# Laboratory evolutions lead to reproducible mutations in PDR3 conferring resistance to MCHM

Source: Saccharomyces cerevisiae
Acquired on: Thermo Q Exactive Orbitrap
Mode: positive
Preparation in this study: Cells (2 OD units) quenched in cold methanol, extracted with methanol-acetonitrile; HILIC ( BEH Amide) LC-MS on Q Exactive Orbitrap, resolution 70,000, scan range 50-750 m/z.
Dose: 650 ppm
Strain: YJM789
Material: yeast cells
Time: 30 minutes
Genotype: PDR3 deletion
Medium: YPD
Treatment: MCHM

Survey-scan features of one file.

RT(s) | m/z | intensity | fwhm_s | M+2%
245 | 148.061 | 8.7e5 | 58 | -
245 | 83.072 | 3.3e5 | 14 | -
245 | 97.077 | 2.8e5 | 26 | -
245 | 143.082 | 5.5e4 | 13 | -
245 | 537.536 | 5.5e4 | 19 | -
245 | 271.227 | 5.4e4 | 14 | -
245 | 257.138 | 4.7e4 | 9 | -
245 | 113.035 | 6.5e4 | 18 | -
245 | 223.118 | 6.3e4 | 30 | -
245 | 98.097 | 5.0e4 | 16 | -
245 | 165.091 | 4.9e4 | 7 | -
246 | 279.159 | 1.0e5 | 25 | -
246 | 83.054 | 9.3e4 | 10 | -
246 | 195.102 | 8.6e4 | 22 | -
246 | 403.233 | 7.6e4 | 30 | -
246 | 191.164 | 6.8e4 | 18 | -
246 | 269.211 | 5.6e4 | 19 | -
246 | 57.071 | 5.4e4 | 27 | -
246 | 227.164 | 5.4e4 | 19 | -
246 | 151.112 | 5.3e4 | 18 | -
246 | 292.176 | 5.3e4 | 8 | -
246 | 227.201 | 4.8e4 | 6 | -
246 | 73.066 | 4.6e4 | 11 | -
247 | 369.352 | 2.6e5 | 8 | -
247 | 391.284 | 2.6e5 | 83 | -
247 | 345.154 | 8.9e4 | 10 | -
247 | 211.133 | 8.6e4 | 55 | -
247 | 446.254 | 7.5e4 | 30 | -
247 | 241.144 | 7.4e4 | 9 | -
247 | 269.176 | 6.5e4 | 30 | -
247 | 145.097 | 5.6e4 | 11 | -
247 | 137.133 | 5.4e4 | 16 | -
247 | 149.064 | 5.4e4 | 16 | -
247 | 127.112 | 5.1e4 | 7 | -
247 | 290.196 | 4.8e4 | 12 | -
247 | 90.009 | 4.5e4 | 4 | -
248 | 131.071 | 5.4e4 | 11 | -
249 | 419.316 | 6.1e4 | 11 | -
249 | 83.086 | 5.3e4 | 10 | -
249 | 373.186 | 3.2e5 | 10 | -
